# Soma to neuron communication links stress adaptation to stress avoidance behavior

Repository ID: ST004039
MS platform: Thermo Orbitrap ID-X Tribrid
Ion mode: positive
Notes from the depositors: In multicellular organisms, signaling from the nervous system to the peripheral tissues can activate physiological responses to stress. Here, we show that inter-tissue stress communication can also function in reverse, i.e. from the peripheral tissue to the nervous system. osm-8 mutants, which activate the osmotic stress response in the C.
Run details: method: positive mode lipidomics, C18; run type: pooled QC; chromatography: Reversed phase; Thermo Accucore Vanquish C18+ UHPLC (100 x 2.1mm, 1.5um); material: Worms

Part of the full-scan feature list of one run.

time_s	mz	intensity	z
513	362.2978	3.1e5	2
513	760.5488	2.3e5	1
513	817.0544	1.7e5	-
515	723.5881	1.1e6	1
515	1398.0193	1.0e6	1
515	514.4829	2.4e5	-
516	1348.0038	4.8e5	1
516	1309.9881	4.8e5	1
516	1360.0039	4.6e5	1
518	800.5913	5.9e5	1
518	674.4753	3.6e5	1
518	836.5790	2.0e5	1
518	856.5847	1.8e5	1
519	914.5748	8.4e5	1
519	746.4730	1.5e5	-
521	858.4817	5.2e5	1
521	886.5130	3.9e5	1
521	776.5199	3.7e5	1
521	686.4756	3.0e5	-
521	899.5088	2.4e5	1
521	413.2661	2.3e5	1
521	721.5849	2.2e5	1
521	408.2591	2.2e5	-
521	812.5918	2.1e5	1
524	712.4911	1.1e6	1
524	838.6069	8.4e5	1
524	827.5545	5.2e5	-
524	788.5913	2.5e5	-
525	462.1465	3.8e5	1
525	780.5064	2.0e5	-
527	864.6215	9.0e5	1
529	828.5512	1.8e6	1
529	852.6128	3.4e5	-
529	807.5219	1.8e5	-
530	792.4906	3.3e5	-
530	817.5579	2.6e5	-
530	810.5533	2.4e5	2
532	804.0458	3.9e5	-
532	879.6588	3.0e5	1
532	893.6720	2.3e5	1
533	792.6013	1.3e6	1
533	792.5919	8.0e5	-
533	1199.3166	2.7e5	2
533	830.5098	2.2e5	-
535	1481.1055	2.0e5	1
535	909.6703	1.6e5	1
536	852.5514	4.7e5	1
536	888.6221	3.1e5	1
536	762.5638	2.8e5	1
536	1498.0842	1.8e5	1
538	1460.0686	2.0e5	-
539	752.5201	9.2e5	1
539	724.4911	6.0e5	1
539	788.5911	5.4e5	1
539	840.5509	3.8e5	1
539	728.5222	2.9e5	-
539	876.6219	2.0e5	1
539	460.2905	1.6e5	-
539	406.2799	1.6e5	-
541	436.3421	6.5e5	1
541	406.2436	4.7e5	1
541	346.2224	4.3e5	1
541	364.2330	4.0e5	1
541	404.2643	3.6e5	-
541	334.2225	3.3e5	-
541	448.2905	3.0e5	-
541	302.1962	2.9e5	-
541	306.1911	2.9e5	-
541	408.2592	2.8e5	-
541	332.2068	2.7e5	-
541	418.2799	2.2e5	-
541	388.2694	2.2e5	-
541	348.2381	2.2e5	-
541	402.2486	2.0e5	1
541	374.2537	2.0e5	-
541	434.2748	2.0e5	-
541	352.2330	2.0e5	-
541	478.3010	1.9e5	-
541	422.2749	1.5e5	-
542	390.2487	3.7e5	1
542	827.5567	3.1e5	-
542	413.2662	2.3e5	1
542	464.2854	2.3e5	-
542	432.2956	2.1e5	1
542	462.3062	1.7e5	-
542	378.2486	1.7e5	-
544	856.5851	3.0e5	1
544	404.2279	2.0e5	-
545	788.5223	1.8e6	1
545	662.4757	8.6e5	1
547	768.5997	2.1e5	1
547	826.5594	1.9e5	-
548	790.5355	1.7e6	1
548	750.5068	1.2e6	1
548	826.6070	9.8e5	1
550	1486.0847	1.7e5	1
551	700.4913	1.2e6	1
551	723.5883	1.0e6	1
551	740.5213	4.1e5	1
551	446.2748	1.9e5	-
551	756.5987	1.8e5	-
553	814.6069	9.7e5	1
553	350.2174	3.0e5	-
553	776.5916	2.5e5	1
553	847.6031	2.4e5	-
553	392.2644	2.2e5	-
553	434.2385	1.8e5	-
553	1474.0857	1.7e5	1
554	586.5407	3.9e5	1
554	420.2592	3.4e5	1
554	836.5918	3.3e5	1
554	800.5198	1.9e5	1
554	290.1962	1.8e5	-
554	614.5720	1.7e5	-
554	823.5958	1.5e5	-
556	712.4913	8.8e5	1
556	754.5384	4.7e5	1
556	885.5478	4.4e5	1
556	625.5192	2.9e5	1
556	907.5308	2.9e5	1
556	930.6065	2.5e5	1
556	719.5696	1.9e5	1
556	462.2698	1.7e5	-
560	441.4666	1.3e6	1
560	738.5070	1.2e6	1
560	405.4455	7.5e5	1
560	890.6380	7.4e5	1
560	571.5297	5.5e5	1
560	688.4911	5.3e5	1
560	752.5168	4.0e5	1
560	788.5909	2.6e5	-
560	716.5228	2.2e5	1
560	616.5878	2.2e5	-
562	854.5665	1.3e6	1
562	588.5563	5.5e5	1
562	1274.0038	4.0e5	1
562	1300.0192	1.9e5	-
563	790.5355	1.3e6	1
563	554.4414	6.8e5	1
563	827.6100	4.1e5	-
563	470.4932	1.8e5	-
563	1498.0840	1.5e5	1
565	802.5359	1.2e6	1
565	764.5225	7.9e5	1
565	407.4247	7.7e5	1
565	838.6064	7.1e5	1
565	442.4617	4.0e5	-
565	652.4934	2.8e5	1
565	447.4175	2.0e5	-
565	612.4835	1.8e5	-
565	585.5088	1.5e5	-
567	806.6084	7.0e5	-
567	784.5648	2.0e5	-
568	726.5061	6.1e5	1
570	807.1783	1.6e5	-
571	806.6330	7.8e5	-
571	806.6473	4.5e5	-
571	907.6875	2.7e5	1
571	844.5253	2.5e5	1
571	923.6834	2.1e5	1
571	894.6775	1.9e5	1
571	805.9526	1.7e5	2
573	758.5595	1.2e6	1
573	1220.3412	4.8e5	2
573	427.4145	2.0e5	-
574	806.6190	1.7e6	1
574	807.6117	7.7e5	-
574	818.0608	5.9e5	-
574	1494.0534	4.5e5	1
574	806.6608	2.9e5	-
574	806.6748	2.7e5	-
574	422.7618	1.7e5	-
576	688.4910	1.4e6	1
576	893.6731	3.3e5	-
577	650.4759	5.0e5	1
577	512.4673	2.6e5	-
579	806.0609	1.7e5	-
580	703.5749	1.8e6	1
582	782.6170	3.3e5	-
582	782.5316	3.2e5	-
582	811.5598	1.6e5	1
583	1488.1006	1.6e6	1
583	802.6067	1.0e6	1
583	570.5472	7.9e5	1
583	742.5608	5.7e5	1
583	368.3887	4.5e5	1
583	1486.1071	4.3e5	1
583	1450.0850	3.3e5	1
583	728.5203	2.3e5	1
583	787.6179	2.0e5	1
583	764.5430	1.9e5	-
583	785.6025	1.7e5	-
585	852.6223	9.7e5	1
585	758.5812	1.8e5	-
586	1462.0851	1.9e5	1
588	819.5735	1.8e5	-
589	840.6222	1.2e6	-
589	754.5382	8.0e5	1
589	399.3370	2.4e5	1
589	776.5918	2.2e5	1
589	629.4568	2.1e5	1
591	676.4912	1.2e6	1
591	714.5070	1.2e6	1
591	740.5205	4.8e5	1
594	854.5666	1.6e6	1
594	890.6379	1.1e6	1
594	404.2643	2.9e5	-
594	390.2487	2.8e5	1
594	837.6118	2.4e5	1
594	464.2853	2.1e5	-
594	832.6370	1.7e5	-
595	814.5358	7.0e5	1
595	850.6066	6.7e5	1
595	739.5272	2.5e5	-
595	334.2224	2.1e5	-
595	553.8950	2.0e5	2
595	1106.7826	1.8e5	1
595	432.2956	1.8e5	-
597	698.4992	6.8e5	1
597	726.5304	4.8e5	1
597	364.2331	3.0e5	-
597	742.5385	2.6e5	1
597	360.2382	2.3e5	-
597	408.2592	2.2e5	-
597	388.2694	2.0e5	-
599	436.3421	4.8e5	-
599	413.2662	2.3e5	-
599	348.2382	1.9e5	-
599	392.2644	1.9e5	-
599	434.2748	1.6e5	-
599	462.3062	1.6e5	-
599	446.2749	1.6e5	-
600	688.4913	4.7e5	-
600	790.5380	3.9e5	1
600	346.2224	3.8e5	1
600	406.2436	3.6e5	-
600	350.2174	2.7e5	-
600	448.2905	2.5e5	-
600	306.1912	2.0e5	-
600	374.2538	1.9e5	-
602	640.5877	3.0e5	1
602	752.5221	2.4e5	-
602	418.2800	1.7e5	-
603	726.5071	1.7e6	1
603	703.5749	9.3e5	1
603	858.6005	1.8e5	1
603	1470.0536	1.6e5	1
605	802.6065	1.2e6	1
605	1488.1003	1.1e6	1
605	1482.0535	1.0e6	1
605	767.5359	6.8e5	-
605	1476.0061	5.7e5	1
605	706.5386	5.0e5	-
605	778.5366	4.4e5	1
605	760.4885	3.5e5	1
605	814.6075	2.8e5	1
605	1494.0533	1.7e5	1
606	841.5698	5.2e5	1
606	744.5094	2.6e5	-
606	744.5886	2.1e5	-
608	730.5381	7.7e5	1
608	782.5213	3.7e5	1
608	781.5578	2.6e5	-
609	840.6220	1.5e6	1
609	604.3699	4.8e5	1
609	587.3435	3.0e5	1
611	786.5039	5.0e5	1
611	427.2513	4.6e5	1
611	778.5593	1.5e5	-
612	735.6011	4.9e5	1
612	794.5300	2.8e5	1
614	758.5698	7.7e5	1
614	794.6173	5.0e5	1
614	794.6315	2.0e5	-
615	881.6739	2.1e5	1
615	895.6898	2.0e5	-
615	832.5248	1.6e5	1
617	683.4642	2.1e5	1
618	880.5903	2.0e5	1
620	752.5224	1.4e6	1
620	792.5515	1.3e6	1
620	828.6221	7.7e5	1
620	770.5231	1.8e5	-
620	770.5320	1.7e5	-
623	664.4914	8.0e5	1
623	714.5069	7.7e5	1
623	808.6246	4.5e5	-
623	1472.0689	2.1e5	1
623	392.2644	1.7e5	-
624	1006.7664	1.7e5	1
626	733.5854	6.2e5	1
626	726.5074	5.0e5	1
626	858.5997	2.3e5	1
626	896.6939	1.8e5	-
626	1223.3647	1.7e5	2
627	740.5227	1.4e6	1
627	808.6344	8.0e5	1
627	819.5743	3.2e5	2
627	809.6272	2.5e5	-
627	846.5398	2.3e5	1
627	925.7001	2.0e5	1
627	831.0683	1.7e5	-
629	706.5383	8.5e5	1
629	851.6342	4.3e5	-
629	1484.0687	3.6e5	1
629	912.5690	1.9e5	1
630	746.6511	4.3e5	1
630	730.5381	3.5e5	1
632	768.5541	8.5e5	1
632	421.4405	3.4e5	1
632	439.4511	2.2e5	-
632	810.5269	1.7e5	1
633	805.5726	3.0e5	-
633	1446.0522	1.9e5	1
635	790.5381	7.4e5	1
635	790.6068	6.3e5	1
635	871.6894	1.9e5	1
636	1464.0998	5.1e5	1
636	771.5260	4.4e5	-
636	852.6216	4.2e5	1
636	857.6754	2.5e5	1
636	887.6838	2.1e5	1
638	817.5534	3.3e5	-
638	782.0604	2.7e5	1
638	808.5221	2.2e5	-
638	732.5969	2.0e5	1
638	770.4965	1.6e5	-
639	1470.1929	3.4e5	1
639	770.5088	2.9e5	1
639	690.5071	2.4e5	1
641	737.6406	1.1e6	-
641	760.6283	9.1e5	1
641	904.5906	2.1e5	1
643	1484.0693	2.9e5	-
643	1486.0764	1.8e5	-
644	756.5546	4.4e5	1
644	736.4887	1.9e5	-
646	739.5980	4.2e5	1
646	1472.0698	3.3e5	1
646	350.2174	2.8e5	-
646	390.2487	2.6e5	-
646	392.2645	1.8e5	-
646	388.2694	1.8e5	-
646	348.2381	1.8e5	-
646	432.2956	1.7e5	-
647	436.3421	4.5e5	-
647	1490.1153	3.8e5	1
647	408.2592	2.6e5	1
647	664.4914	1.8e5	1
647	344.2068	1.7e5	-
647	1460.0691	1.6e5	1
649	1498.0851	3.8e5	1
649	762.5043	2.2e5	-
649	464.2853	1.8e5	-
649	789.5745	1.6e5	-
649	388.2330	1.6e5	-
650	816.6225	1.6e6	1
650	792.5735	1.7e5	-
652	856.5823	5.9e5	1
652	1492.0383	2.7e5	1
653	892.6535	6.0e5	1
653	758.5329	1.7e5	-
655	774.5042	7.7e5	1
655	792.5923	6.1e5	1
655	720.5541	5.0e5	1
655	854.6379	3.4e5	-
656	1480.0389	1.7e5	1
658	654.5093	9.8e5	1
658	728.5225	9.2e5	1
658	641.3028	4.1e5	1
658	804.5517	4.0e5	1
658	1006.7664	3.3e5	1
658	840.6224	3.0e5	1
658	413.2662	2.8e5	1
658	478.3011	1.5e5	-
659	866.6379	1.7e6	1
659	751.6195	7.4e5	1
659	673.5429	4.0e5	1
659	631.4965	3.9e5	1
659	808.6347	3.0e5	-
659	644.4923	2.8e5	1
661	756.5537	1.3e6	1
661	880.6448	4.2e5	-
661	687.5590	1.7e5	1
662	718.5377	2.8e5	1
664	820.5339	9.2e5	1
664	825.5750	2.8e5	2
665	821.6283	6.8e5	-
665	821.5368	5.1e5	-
665	832.0766	5.0e5	2
665	907.6894	3.8e5	1
665	921.7038	2.4e5	1
665	1241.3633	2.2e5	2
665	937.6981	1.9e5	1
665	1252.8570	1.6e5	-
665	821.5219	1.6e5	-
667	820.5042	1.9e5	-
668	858.5383	2.3e5	1
668	536.1654	1.7e5	-
671	664.4914	5.7e5	1
